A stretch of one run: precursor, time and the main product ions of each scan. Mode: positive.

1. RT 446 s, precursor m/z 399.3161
MZ	int
114.0920	0.466
135.1123	0.352
183.1139	0.580
187.1379	0.420
193.1508	0.386
200.0237	0.432
203.1064	0.375
211.1666	0.534
212.9839	0.352
221.1737	0.455
222.1279	0.523
225.0473	0.500
228.8702	0.364
231.0735	0.398
240.9613	0.568
249.1615	0.386
256.1497	0.352
269.2194	0.455
283.2571	0.432
296.2864	0.352
311.2958	1.000
366.1971	0.386

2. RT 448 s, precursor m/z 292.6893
MZ	int
104.1091	1.000
112.9957	0.366
118.9190	0.366
121.0161	0.366
123.0476	0.403
135.1125	0.366
154.9432	0.545
158.0466	0.440
160.9800	0.351
162.9481	0.597
178.0726	0.410
184.0727	0.851
192.9566	0.560
222.0273	0.351
228.9772	0.351
233.1600	0.388
242.1650	0.351
251.9247	0.440
273.0179	0.366
275.1742	0.485
285.1902	0.455
291.1523	0.358

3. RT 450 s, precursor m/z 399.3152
MZ	int
119.0862	0.091
133.0991	0.102
154.9369	0.084
173.0935	0.111
176.0175	0.091
193.1206	0.100
223.1705	0.100
233.1903	0.114
237.0509	0.093
237.2164	0.114
247.0957	0.114
265.9315	0.095
278.8497	0.084
293.2865	0.084
303.2127	0.102
311.2961	0.111
314.8809	0.100
320.8956	0.091
328.2317	0.091
341.2159	0.084
384.2817	0.086
399.3111	1.000

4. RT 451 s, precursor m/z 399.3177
MZ	int
95.0864	0.732
107.0895	0.839
123.0871	0.732
136.9343	0.911
137.0787	0.696
153.0496	0.678
178.1651	0.875
234.8949	0.857
246.2324	0.750
257.9171	0.750
266.9835	0.660
281.9218	1.000
286.3145	0.946
288.1211	0.678
311.2919	0.768
312.2932	0.803
345.9409	0.839
350.8781	0.785
353.1784	0.643
382.2975	0.643
397.2718	0.643
397.4225	0.678

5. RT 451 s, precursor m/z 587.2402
MZ	int
181.0859	0.558
188.1628	0.570
195.1028	0.593
203.1034	0.477
235.1307	0.837
263.8997	0.512
267.1917	0.465
268.0056	0.512
301.1500	0.465
305.1976	0.500
394.1164	0.488
423.1723	0.523
431.3839	0.535
460.3228	0.465
483.1978	0.488
501.2348	0.465
506.2333	0.512
517.3862	0.512
528.2260	0.535
544.2830	0.663
578.1566	0.512
585.3752	1.000

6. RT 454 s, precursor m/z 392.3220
MZ	int
68.9317	0.181
105.0645	0.157
135.1193	0.165
145.0970	0.157
173.0515	0.157
176.1204	0.157
178.1187	0.254
185.0474	0.161
192.0019	0.177
192.1343	0.165
224.0930	0.282
231.0282	0.222
231.1069	0.165
262.1783	1.000
262.8989	0.185
263.1826	0.331
276.1947	0.311
289.1562	0.210
343.1080	0.206
355.1079	0.177
374.1967	0.181
390.3016	0.258

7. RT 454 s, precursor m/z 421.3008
MZ	int
105.0685	0.527
114.0623	0.452
119.0883	0.462
127.0782	0.527
138.9635	0.441
142.0588	0.441
146.9827	0.559
153.0917	0.419
163.1131	0.516
205.1225	0.473
207.1113	0.462
208.1312	0.581
247.9849	0.430
250.1400	0.903
279.1487	0.527
310.1709	0.656
332.3041	0.548
343.2297	0.473
367.0661	0.430
372.2127	0.516
403.2777	0.796
419.2761	1.000

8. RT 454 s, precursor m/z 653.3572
MZ	int
111.0786	0.256
121.0992	0.256
147.0189	0.302
190.1641	0.256
211.1494	0.262
219.1303	0.273
259.1496	0.297
263.1350	0.262
285.1495	0.256
301.1471	0.279
361.2097	0.256
376.2520	0.471
381.2016	0.326
388.2373	0.285
453.2538	0.279
549.1756	0.552
575.3125	1.000
594.1982	0.279
605.9528	0.256
617.3032	0.297
635.3245	0.791
653.3534	0.954

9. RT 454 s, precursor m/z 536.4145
MZ	int
51.9145	0.106
108.0889	0.090
109.1031	0.095
112.1320	0.085
124.0829	0.092
125.0648	0.090
130.1234	1.000
184.0759	0.146
210.0906	0.190
211.0944	0.101
264.0942	0.085
269.1640	0.090
306.2352	0.088
312.0792	0.086
316.2277	0.104
405.2740	0.088
424.2688	0.095
447.2829	0.129
474.3051	0.097
533.3641	0.166
534.3172	0.090
536.4121	0.289

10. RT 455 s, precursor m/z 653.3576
MZ	int
107.9668	0.467
137.1489	0.552
211.1465	0.449
212.1542	0.449
255.1445	0.486
285.1227	0.430
299.1589	0.477
347.1894	0.477
377.2368	0.505
501.3383	0.495
533.2017	0.523
549.1793	0.822
550.1884	0.589
551.1755	0.617
573.3340	0.552
575.3132	0.664
576.3130	0.477
591.3447	0.458
593.3173	0.664
594.3345	1.000
611.4280	0.542
637.4175	0.467

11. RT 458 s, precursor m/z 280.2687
MZ	int
76.9971	0.591
91.0583	0.559
109.1023	0.473
131.0074	0.484
136.0090	0.656
140.0193	0.516
162.0927	0.462
163.1053	0.527
165.1630	0.516
168.0479	0.527
171.1218	0.538
177.1650	0.484
182.0756	0.559
183.0356	1.000
183.9847	0.462
186.9608	0.462
195.1056	0.462
217.1048	0.473
221.1617	0.473
224.1404	0.495
241.0260	0.484
258.1474	0.473

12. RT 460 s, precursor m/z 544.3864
MZ	int
104.1059	0.255
119.0829	0.218
146.9828	0.223
151.1109	0.261
165.0968	0.218
194.0871	0.234
217.0319	0.218
275.0969	0.245
289.1429	0.223
307.1960	0.282
343.2078	0.213
368.8683	0.229
393.1656	0.234
395.4785	0.282
398.8451	0.223
413.2529	0.223
467.8097	0.223
468.2920	0.218
470.2321	0.234
485.3035	1.000
486.3129	0.223
542.3126	0.234

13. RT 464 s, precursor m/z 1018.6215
MZ	int
136.0739	0.039
258.8962	0.044
346.7411	0.052
348.2177	0.035
374.3194	0.047
379.2335	0.037
383.2049	0.037
384.2147	0.038
387.2538	0.041
387.3185	0.044
388.2450	1.000
389.1655	0.037
389.2489	0.411
390.2515	0.110
391.1312	0.036
392.2485	0.047
392.3091	0.125
393.3147	0.063
653.3381	0.054
654.3766	0.073
883.6899	0.040
972.4855	0.040

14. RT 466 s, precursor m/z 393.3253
MZ	int
113.0612	0.073
121.1002	0.078
122.0560	0.121
135.0753	0.076
144.0847	0.079
149.0189	0.111
200.1448	0.081
236.1598	0.105
238.1336	0.086
251.1226	0.074
259.2008	0.095
262.1792	1.000
262.7091	0.078
263.1820	0.276
290.2089	0.104
293.1806	0.076
305.1181	0.078
305.1911	0.078
333.1790	0.079
333.2807	0.074
336.1792	0.081
374.3083	0.086

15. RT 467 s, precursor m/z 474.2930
MZ	int
97.0274	0.425
119.0492	0.425
139.0152	0.481
157.0971	0.377
175.1093	0.453
193.0946	0.509
193.1177	0.415
202.1240	0.717
205.8415	0.500
207.1090	0.377
231.0887	0.387
238.1470	1.000
239.1575	0.500
246.0767	0.415
265.1205	0.472
286.3001	0.444
291.2481	0.434
304.1385	0.444
311.2043	0.425
347.1790	0.396
352.1212	0.396
415.2878	0.377

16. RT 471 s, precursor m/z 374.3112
MZ	int
98.9719	0.372
109.0697	0.398
123.0783	0.655
140.9601	0.381
145.0993	0.318
157.1033	0.469
179.1069	0.345
179.1449	1.000
181.0566	0.381
192.9571	0.318
199.1547	0.336
209.1353	0.354
219.9234	0.478
244.1228	0.381
256.1081	0.504
261.1299	0.327
261.8670	0.460
269.0364	0.363
277.1270	0.363
289.0341	0.416
317.1985	0.345
335.1799	0.318

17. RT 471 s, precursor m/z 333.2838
MZ	int
98.9838	0.044
107.0875	0.051
108.9492	0.056
111.0787	0.043
123.0827	0.049
127.0355	0.044
133.1185	0.044
136.0694	0.046
137.0858	0.046
138.9681	0.044
152.1112	0.051
167.0433	0.047
173.0618	0.053
180.1044	0.052
195.0902	0.101
205.0825	0.042
205.1794	0.049
222.0684	0.047
224.1286	1.000
233.0077	0.050
238.8988	0.045
286.9030	0.043

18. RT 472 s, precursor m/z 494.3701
MZ	int
124.0916	0.312
139.1511	0.266
149.0552	0.240
161.0580	0.255
184.0738	0.307
219.0682	0.240
220.9516	0.260
279.1783	0.297
285.1694	0.266
287.1356	0.266
313.2754	0.333
322.3484	1.000
340.3542	0.380
381.1535	0.245
399.0869	0.286
413.3282	0.234
427.2520	0.234
431.3716	0.250
433.2545	0.354
433.3374	0.255
467.2537	0.266
494.3699	0.255

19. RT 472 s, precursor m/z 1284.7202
MZ	int
375.2480	0.064
375.2982	0.061
389.1931	0.093
605.2321	0.057
613.3677	0.095
650.5837	0.064
651.0864	0.074
653.3460	1.000
653.4348	0.068
654.3454	0.563
655.3519	0.087
661.2471	0.064
930.8114	0.059
951.2889	0.061
959.3351	0.057
963.1486	0.085
1132.3330	0.072
1147.1488	0.070
1154.7043	0.110
1160.7653	0.089
1182.7571	0.055
1226.5582	0.061

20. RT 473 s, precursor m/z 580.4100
MZ	int
147.0163	0.302
153.1260	0.346
156.1047	0.434
174.1118	1.000
178.0908	0.302
186.0828	0.302
219.1389	0.302
222.1436	0.294
254.0757	0.294
256.2195	0.294
266.1972	0.323
269.1669	0.309
273.1105	0.368
320.1418	0.390
325.1625	0.294
331.2560	0.338
374.2424	0.353
443.9122	0.448
462.2551	0.309
489.2631	0.302
490.7390	0.434
554.2418	0.338

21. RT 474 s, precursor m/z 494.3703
MZ	int
99.0431	0.257
105.0357	0.230
111.0615	0.294
133.0655	0.230
151.0787	0.289
185.0740	0.257
209.1156	0.257
212.1217	0.262
235.1318	0.241
266.0670	0.241
291.1524	0.225
322.3433	1.000
323.3609	0.246
324.3551	0.241
340.3582	0.556
347.2412	0.230
365.3095	0.251
367.1987	0.246
374.0072	0.246
388.8001	0.241
391.8593	0.273
407.2708	0.230

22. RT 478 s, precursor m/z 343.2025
MZ	int
110.9757	0.620
131.0870	0.544
132.9992	0.557
135.1261	0.569
136.9921	0.531
159.0438	0.531
165.0250	0.886
166.0228	0.696
166.9996	0.608
171.0341	0.544
175.0785	0.557
181.0540	0.696
193.0513	0.544
194.0591	1.000
201.0706	0.633
203.8758	0.557
215.1095	0.557
216.0622	0.671
219.1832	0.608
229.0645	0.544
241.2549	0.709
341.2412	0.582

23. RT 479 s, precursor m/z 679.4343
MZ	int
168.0661	0.215
195.0085	0.215
269.1312	0.255
296.0980	0.230
327.3016	0.225
344.1944	0.215
345.2346	0.225
349.2078	1.000
350.2082	0.485
373.2077	0.755
373.3230	0.245
374.2078	0.290
376.3122	0.245
379.1911	0.265
385.2612	0.250
421.2629	0.290
438.2445	0.265
465.2470	0.235
515.3741	0.270
538.3749	0.235
677.3474	0.290
677.3981	0.380

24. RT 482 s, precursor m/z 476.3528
MZ	int
161.1414	0.103
163.1156	0.094
205.1880	0.089
207.1426	0.094
221.1526	0.161
231.1339	0.085
250.1394	0.080
263.1633	0.089
305.2514	0.213
307.2214	0.096
337.1980	0.081
342.3045	0.134
343.1957	1.000
344.1996	0.217
349.2122	0.118
361.2038	0.266
361.2397	0.085
375.1788	0.085
376.2551	0.107
411.1875	0.096
412.1797	0.085
473.3420	0.083

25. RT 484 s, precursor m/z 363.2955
MZ	int
105.0725	0.265
114.9780	0.195
123.0802	0.540
124.0854	0.199
140.9829	0.429
163.9901	0.186
167.0355	0.190
168.9755	0.217
171.0047	0.221
179.1426	1.000
188.9992	0.195
189.0430	0.195
190.1008	0.230
193.1507	0.195
198.9918	0.186
219.0299	0.186
221.0138	0.199
229.0501	0.199
289.2202	0.195
306.2139	0.217
307.2269	0.332
361.2528	0.296

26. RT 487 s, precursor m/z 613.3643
MZ	int
145.1021	0.465
157.0994	0.450
164.1517	0.527
173.1272	0.465
199.1406	0.496
211.1173	0.504
219.1168	0.442
225.1628	0.504
235.1483	0.542
237.1590	0.582
251.1450	0.542
263.1161	0.574
273.1580	0.434
288.8818	0.512
298.1631	0.651
335.2204	0.535
343.1809	0.597
389.2363	0.442
472.2792	0.597
553.3315	1.000
554.3275	0.884
611.3853	0.582

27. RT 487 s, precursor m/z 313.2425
MZ	int
99.0432	1.000
100.0500	0.245
106.0458	0.270
110.8583	0.245
110.9736	0.270
119.0165	0.270
122.1043	0.215
123.0893	0.276
127.0370	0.362
137.0578	0.251
153.0226	0.264
160.0845	0.227
162.1104	0.239
186.0937	0.264
187.1105	0.233
226.1323	0.301
231.1248	0.239
236.0953	0.282
243.0945	0.221
252.9835	0.294
259.2294	0.251
296.2383	0.460

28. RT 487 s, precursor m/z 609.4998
MZ	int
127.1117	0.478
137.1324	0.450
151.1482	0.729
174.0187	0.459
205.0910	0.450
221.1588	0.784
227.1120	0.469
249.1550	0.910
251.1350	0.739
253.1323	0.504
262.1665	0.496
275.1096	0.478
287.2435	0.532
296.0602	0.459
335.2125	0.613
340.1904	0.459
349.2733	0.469
447.3094	0.450
449.2453	0.478
553.3254	0.910
559.2432	0.622
591.2658	1.000

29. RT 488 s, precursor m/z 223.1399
MZ	int
92.0561	0.323
98.9757	1.000
104.8664	0.315
105.0658	0.315
111.0447	0.285
112.9859	0.308
123.0384	0.392
131.0018	0.546
131.0870	0.315
149.0137	0.323
151.0591	0.315
155.0305	0.354
159.1413	0.400
163.1483	0.377
169.9442	0.300
177.0641	0.315
178.0773	0.377
180.1095	0.369
181.9653	0.469
197.9933	0.292
211.0997	0.315
221.1503	0.292

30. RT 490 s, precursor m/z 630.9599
MZ	int
115.0676	0.311
171.0255	0.324
175.1363	0.446
184.0791	0.311
186.1222	1.000
206.1354	0.331
233.1748	0.365
244.1756	0.331
269.0689	0.291
273.1488	0.297
296.1422	0.291
351.2399	0.304
361.2584	0.297
389.2422	0.412
389.3108	0.358
421.2580	0.311
505.3337	0.493
506.3365	0.615
564.4087	0.311
565.3765	0.318
575.1883	0.358
593.0578	0.291

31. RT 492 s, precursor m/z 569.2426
MZ	int
127.0422	0.912
153.1384	0.838
167.1024	0.559
191.1533	0.618
217.1195	0.588
233.7982	0.574
236.1229	0.559
255.0232	0.559
260.1275	0.618
263.1472	0.603
280.1522	0.676
288.9225	0.706
296.1424	0.632
301.1330	0.559
337.2527	0.706
404.3086	0.632
412.5016	0.750
415.1292	0.588
449.2506	0.588
512.3422	1.000
513.4330	0.588
567.4080	0.824

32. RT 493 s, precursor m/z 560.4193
MZ	int
104.1064	0.371
173.0775	0.170
220.9398	0.170
230.9403	0.201
250.1821	0.197
271.1429	0.170
300.8982	0.175
313.1875	0.197
336.6974	0.170
363.3004	0.179
365.2377	0.188
373.1999	0.179
381.1391	0.236
404.3166	0.183
415.1617	0.240
423.2054	0.183
423.2360	0.179
458.3226	0.179
463.2828	0.183
501.3266	1.000
502.3291	0.201
529.3248	0.245

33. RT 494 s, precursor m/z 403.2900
MZ	int
109.0738	0.606
123.0783	0.721
153.0539	0.413
162.9427	0.423
165.0556	0.462
187.0724	0.462
193.0870	0.510
212.1422	0.490
281.1805	0.394
295.1909	0.500
319.2037	0.394
338.1047	0.443
348.2251	0.404
357.1844	0.433
363.2916	0.462
370.2182	0.404
385.2739	1.000
386.2655	0.413
387.1735	0.404
388.2602	0.404
401.1929	0.423
401.3047	0.846

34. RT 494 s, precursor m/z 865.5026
MZ	int
91.0545	0.103
225.1128	0.107
226.9584	0.105
331.1763	0.089
355.2837	0.098
403.2766	0.098
412.2629	0.103
422.2526	0.098
464.2212	0.098
475.3029	0.096
481.9387	0.121
507.2908	0.103
507.8558	0.089
521.3052	0.091
533.2238	0.103
553.1318	0.105
553.2548	1.000
554.2479	0.331
555.2652	0.124
580.1297	0.114
804.4458	0.093
820.1944	0.107

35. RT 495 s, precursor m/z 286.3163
MZ	int
100.0758	0.692
102.0908	0.769
107.0854	0.711
122.0800	0.827
137.0297	0.692
143.9506	0.673
145.1019	0.904
149.0916	0.981
161.0957	0.750
173.0956	0.961
173.1375	0.865
175.0625	1.000
182.9897	0.692
186.9661	0.673
188.0768	0.827
192.9541	0.711
198.1222	0.711
202.0919	0.673
214.9458	0.673
226.9559	0.769
268.2043	0.673
281.1669	0.711

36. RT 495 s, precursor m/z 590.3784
MZ	int
154.1249	0.377
163.1136	0.393
166.0517	0.492
223.0947	1.000
234.1499	0.385
235.1267	0.369
277.1400	0.418
279.1434	0.377
281.1507	0.680
283.2030	0.385
305.1141	0.434
335.2195	0.729
341.2444	0.393
359.2108	0.426
464.2852	0.385
473.9758	0.377
489.4344	0.500
520.2738	0.401
528.3341	0.385
530.3392	0.819
545.1746	0.385
588.3378	0.484

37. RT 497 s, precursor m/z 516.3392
MZ	int
161.0603	0.354
163.0772	0.378
202.1220	0.583
212.0319	0.386
213.0744	0.772
230.1150	0.433
248.1284	1.000
250.1422	0.394
257.0738	0.362
266.1366	0.906
344.1818	0.598
400.8618	0.449
401.2365	0.354
404.1994	0.559
406.2232	0.417
453.3715	0.370
453.9904	0.528
456.3128	0.803
457.3195	0.370
458.3238	0.362
513.3531	0.488
513.4097	0.449

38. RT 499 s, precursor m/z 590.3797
MZ	int
117.0619	0.500
206.1386	0.580
275.1462	0.568
277.1770	0.829
280.1520	1.000
306.1307	0.534
336.2314	0.580
338.0027	0.659
359.2643	0.682
383.8329	0.546
452.3221	0.546
453.4021	0.512
463.2189	0.546
476.2217	0.648
501.3158	0.591
517.4142	0.636
528.3204	0.500
530.3530	0.955
545.3663	0.557
587.2436	0.614
587.4378	0.591
588.2132	0.773

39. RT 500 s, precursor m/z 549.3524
MZ	int
129.9525	0.608
135.1168	0.608
139.0737	0.622
155.1150	0.635
159.1140	0.622
171.1245	0.581
205.0768	0.581
235.1299	1.000
251.0972	0.595
277.1458	0.595
294.1695	1.000
326.1071	0.730
331.2235	0.581
347.1972	0.581
379.2115	0.824
429.2538	0.689
435.1956	0.608
437.2070	0.595
438.2138	0.649
489.3191	0.635
504.2941	0.662
546.4143	0.865

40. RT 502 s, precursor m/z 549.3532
MZ	int
121.0990	0.631
125.9140	0.500
149.1329	0.609
177.0847	0.479
189.9991	0.653
190.1363	0.696
191.0127	0.489
195.0721	0.479
235.1316	0.587
291.2000	0.511
294.1657	0.653
332.2418	0.587
341.2114	0.522
378.1913	0.489
378.2726	0.479
437.2076	0.783
438.2288	0.500
438.2360	0.979
461.2540	0.500
531.0060	0.805
547.3491	1.000
547.3923	0.707

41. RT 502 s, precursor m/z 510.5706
MZ	int
104.1057	0.445
109.1009	0.445
137.0625	0.546
137.0881	0.515
202.1062	0.455
213.0796	0.485
236.0647	0.455
248.1278	0.940
253.7406	0.445
255.2902	0.475
258.2782	0.920
261.1524	0.535
282.3140	0.697
286.3073	0.697
287.3162	0.697
353.2533	0.455
391.3241	0.445
430.3884	0.445
492.5503	1.000
493.5482	0.991
508.3264	0.738
508.5827	0.495

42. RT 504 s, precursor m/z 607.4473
MZ	int
109.1006	0.552
157.0891	0.586
159.1110	0.506
161.1326	0.816
178.9280	0.563
199.1121	0.563
229.1630	0.575
231.1273	0.529
231.1757	0.575
240.1981	0.586
255.1465	0.517
259.1422	0.575
262.1424	0.540
327.2358	0.908
331.2203	0.666
333.2386	0.793
334.2869	0.552
349.2130	0.517
351.2392	1.000
439.7528	0.517
604.3741	0.552
605.4030	0.540

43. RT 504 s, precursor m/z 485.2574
MZ	int
123.1121	0.275
156.9968	0.258
165.0962	0.308
205.0449	0.286
213.1372	0.275
219.0117	0.330
231.0214	0.275
231.2513	0.253
247.0009	0.324
266.1185	0.291
279.0447	0.264
315.1666	0.258
325.1905	0.291
347.1426	0.742
348.1552	0.346
348.6501	0.269
425.2499	0.280
467.3946	0.297
482.2873	0.264
482.5332	0.753
482.6633	0.275
483.5289	1.000

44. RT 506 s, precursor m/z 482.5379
MZ	int
89.9184	0.828
107.0832	0.641
108.0872	0.687
137.0925	0.687
140.1340	0.672
141.1229	0.641
151.1496	0.656
175.0755	0.875
183.0138	0.937
190.1224	0.703
200.0767	0.953
225.1005	0.672
235.2394	0.641
254.2811	1.000
258.2890	0.890
285.0950	0.656
310.2036	0.765
311.3194	0.656
313.2080	0.859
353.1668	0.687
372.8916	0.656
421.2212	0.641

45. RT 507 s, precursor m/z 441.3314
MZ	int
87.9965	0.336
105.0604	0.461
109.0642	1.000
111.0660	0.312
135.0615	0.391
138.1342	0.391
153.0561	0.539
153.0868	0.312
179.1976	0.391
181.0501	1.000
203.1945	0.320
230.9798	0.305
235.1272	0.391
301.0815	0.375
326.2081	0.320
335.2276	0.312
341.2268	0.312
351.1658	0.328
371.0770	0.352
375.3372	0.305
401.2441	0.516
426.4096	0.312

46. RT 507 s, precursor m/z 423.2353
MZ	int
95.0846	0.466
109.1034	0.417
124.9379	0.524
153.1286	0.427
155.0154	1.000
194.1230	0.689
199.1450	0.437
206.0786	0.427
209.1154	0.427
223.0069	0.417
234.1151	0.476
240.1712	0.456
260.1759	0.495
263.1313	0.466
263.2346	0.437
265.1023	0.447
295.1940	0.427
313.2045	0.631
331.2132	0.835
385.1599	0.447
421.2047	0.534
421.3408	0.505

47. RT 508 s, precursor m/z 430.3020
MZ	int
109.0657	0.255
109.1031	0.406
110.9821	0.364
133.0888	0.333
134.9828	0.485
135.1165	0.261
149.1387	0.297
186.9202	0.279
191.8779	0.339
197.0456	0.273
205.0599	0.273
225.1251	0.273
239.0006	0.346
245.1005	0.279
262.0960	0.461
290.9392	0.267
318.1674	1.000
319.1696	0.376
340.3083	0.321
359.2040	0.285
375.3179	0.327
428.3427	0.303

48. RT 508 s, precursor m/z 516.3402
MZ	int
123.0586	0.117
175.1085	0.139
195.0725	0.168
202.1217	0.495
220.1346	0.190
222.1202	0.135
230.1201	0.159
248.1292	1.000
249.1322	0.137
261.1118	0.197
266.1365	0.615
267.1500	0.130
344.1852	0.310
345.1871	0.164
371.2206	0.265
400.2526	0.110
404.2056	0.652
405.2083	0.150
405.2480	0.132
456.3108	0.919
457.3193	0.231
457.5181	0.106

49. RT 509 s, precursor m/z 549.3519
MZ	int
207.0642	0.381
225.0760	0.804
226.0803	0.278
230.1578	0.417
276.1561	0.386
308.2097	0.278
322.1716	0.433
336.1830	0.351
355.2542	0.273
377.1946	1.000
378.2173	0.552
402.7378	0.309
419.1929	0.299
434.2619	0.345
437.2158	0.753
438.2246	0.505
489.3185	0.990
490.3279	0.490
491.4013	0.299
506.3148	0.278
546.3865	0.330
547.3143	0.283

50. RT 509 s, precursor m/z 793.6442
MZ	int
193.0818	0.157
206.1544	0.166
220.1686	0.206
221.1750	0.994
222.1856	0.231
236.1648	0.357
250.1797	1.000
251.1936	0.160
266.1703	0.511
311.0148	0.160
342.3049	0.149
355.2745	0.151
362.3048	0.309
363.2964	0.209
377.2429	0.177
385.2849	0.211
405.2220	0.177
408.3071	0.214
412.3363	0.149
541.3857	0.143
791.5030	0.266
791.6298	0.149

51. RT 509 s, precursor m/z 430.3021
MZ	int
97.0764	0.141
134.0871	0.144
149.0293	0.132
155.0061	0.144
158.9643	0.129
171.0048	0.123
220.2158	0.126
241.0417	0.135
258.1188	0.117
305.2467	0.135
312.1881	0.126
318.1681	1.000
319.1364	0.147
330.8652	0.150
340.1209	0.147
361.2058	0.150
369.1585	0.135
371.2257	0.210
371.2968	0.138
409.2421	0.156
413.2864	0.150
427.3428	0.138

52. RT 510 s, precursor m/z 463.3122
MZ	int
123.0453	0.318
123.1183	0.344
135.1146	0.312
140.9933	0.468
149.0942	0.305
185.0852	0.390
190.1259	0.299
197.1349	0.292
221.1175	0.318
223.1435	0.305
227.1062	0.338
249.1081	0.299
263.1247	0.325
277.1404	0.299
278.1386	0.318
306.2072	0.474
351.1807	0.351
371.2149	0.403
417.2188	0.331
422.2444	0.305
461.2915	0.604
461.3602	1.000

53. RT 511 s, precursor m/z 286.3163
MZ	int
75.0311	0.378
109.0656	0.414
116.1055	0.387
130.0774	0.469
141.0665	0.342
158.0939	0.324
159.1216	0.279
160.1223	0.261
186.0531	0.306
187.1160	0.252
208.1235	0.306
209.0836	0.270
221.0908	0.414
225.1309	0.243
228.1842	0.306
239.0250	0.306
257.1380	0.234
259.1045	0.342
265.0750	0.288
278.1087	0.360
284.2669	0.432
284.3009	1.000

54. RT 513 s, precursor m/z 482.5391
MZ	int
107.0999	0.250
123.1224	0.287
137.1347	0.250
138.0265	0.250
192.1479	0.280
206.1212	0.268
226.2450	0.268
235.1360	0.402
241.1249	0.311
251.1634	0.268
254.2859	0.921
255.2935	0.274
262.1665	0.274
315.1664	0.280
361.4325	0.293
371.2280	1.000
373.1767	0.329
389.2419	0.475
391.3241	0.262
393.1570	0.256
464.5140	0.421
478.4802	0.280

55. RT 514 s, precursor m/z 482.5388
MZ	int
101.0598	0.441
118.0499	0.775
123.1135	0.452
131.0847	0.473
133.0977	0.452
135.0843	0.549
139.0383	0.634
169.0969	0.441
178.1019	0.549
179.1413	0.484
185.1066	0.473
189.1550	0.484
225.0678	0.505
237.1095	0.688
254.2831	1.000
255.1087	0.452
258.2751	0.602
317.3003	0.656
361.2695	0.505
371.2274	0.624
372.2234	0.731
423.2116	0.484

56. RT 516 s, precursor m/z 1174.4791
MZ	int
267.1623	0.169
380.1679	0.180
393.1805	0.137
423.3319	0.109
458.7782	0.130
498.8937	0.137
510.5593	0.127
511.4231	0.130
531.3823	0.127
558.3959	0.127
560.3635	0.144
560.4012	0.123
561.3439	0.120
580.3596	0.109
587.2261	1.000
588.2330	0.401
588.2855	0.158
589.2238	0.218
589.2637	0.109
590.9946	0.137
647.3992	0.141
797.4066	0.134

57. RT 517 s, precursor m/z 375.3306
MZ	int
98.9837	1.000
109.1046	0.477
123.0872	0.365
135.1169	0.355
144.0822	0.486
155.0097	0.720
161.0127	0.411
193.0872	0.421
194.1340	0.467
195.0613	0.439
197.1014	0.355
199.1071	0.374
211.1464	0.421
226.1624	0.355
265.1010	0.439
271.3364	0.411
302.1563	0.393
312.2971	0.393
315.1539	0.365
335.1618	0.365
350.2823	0.421
373.2195	0.626

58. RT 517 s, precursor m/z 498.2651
MZ	int
177.0937	0.229
193.0512	0.245
201.1653	0.309
226.9518	0.367
228.0580	0.298
257.3041	0.266
289.2509	0.229
309.1992	0.271
341.1773	0.404
342.1721	0.388
347.1397	1.000
358.2652	0.229
359.2114	0.351
359.2755	0.245
370.6706	0.298
403.2090	0.234
417.2152	0.415
474.3103	0.271
477.3189	0.239
478.2760	0.245
495.1140	0.271
495.3108	0.239

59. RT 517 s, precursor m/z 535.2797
MZ	int
121.0576	0.512
121.0773	0.619
191.1066	0.524
213.0701	0.560
223.0930	1.000
252.9109	0.536
255.9140	0.536
262.9181	0.619
270.1444	0.631
276.1226	0.524
282.3300	0.524
283.1298	0.679
305.1677	0.524
332.2278	0.560
362.2657	0.524
375.2792	0.572
418.3636	0.548
423.2401	0.810
423.3653	0.548
465.1870	0.560
520.5801	0.822
533.4124	0.655

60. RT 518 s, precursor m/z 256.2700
MZ	int
115.0527	0.333
137.9960	0.314
154.9390	0.286
161.0806	0.362
171.1035	1.000
172.1047	0.248
185.1337	0.343
186.0610	0.276
198.0719	0.457
198.9131	0.171
213.0359	0.181
253.9530	0.390

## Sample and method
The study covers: Acropora, Porites
Instrument: maXis
Setting: Flint island
Extract: 70% methanol
Method: maXis qTOF positive mode
Material: coral or algae tissue disc
Transect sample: B
Data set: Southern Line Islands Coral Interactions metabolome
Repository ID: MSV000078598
